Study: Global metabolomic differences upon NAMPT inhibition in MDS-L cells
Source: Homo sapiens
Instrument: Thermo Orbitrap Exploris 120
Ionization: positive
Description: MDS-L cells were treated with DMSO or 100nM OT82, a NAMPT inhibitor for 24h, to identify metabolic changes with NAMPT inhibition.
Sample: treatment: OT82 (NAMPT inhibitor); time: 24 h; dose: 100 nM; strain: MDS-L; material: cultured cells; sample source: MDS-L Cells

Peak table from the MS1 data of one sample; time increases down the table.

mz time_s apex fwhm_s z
259.402 65 3.6e4 3 -
274.389 66 3.9e4 5 -
113.023 66 3.2e4 9 -
100.513 66 5.7e4 8 -
84.081 66 9.8e4 10 -
117.530 66 5.9e4 10 -
207.985 66 4.5e4 49 -
235.960 66 3.6e4 36 -
77.001 66 3.6e4 6 -
187.959 66 3.3e4 7 -
160.076 66 3.3e4 8 -
134.973 66 3.2e4 10 -
343.212 67 3.2e5 66 -
98.016 67 5.2e4 2 -
107.020 67 1.1e5 39 -
101.011 67 7.9e4 3 -
152.995 67 6.9e4 36 -
99.081 67 3.4e4 21 -
109.023 68 2.3e5 2 -
145.035 68 1.0e5 48 -
128.042 68 3.6e4 32 -
119.029 68 7.1e4 2 -
362.226 68 3.9e4 55 -
198.001 69 4.5e4 32 -
69.994 69 3.9e4 2 -
78.500 69 3.2e4 3 -
109.023 69 2.4e5 18 -
187.096 69 3.4e4 11 -
217.034 70 3.4e4 32 -
138.480 70 3.1e4 15 -
117.982 70 5.9e4 10 -
176.952 70 3.7e4 4 -
87.506 70 3.2e4 2 -
118.086 70 2.6e5 6 -
115.964 70 2.2e5 3 -
101.012 70 8.6e4 3 -
119.029 70 6.1e4 2 -
159.065 70 4.0e4 5 -
141.983 70 3.2e4 18 -
98.016 70 5.1e4 5 -
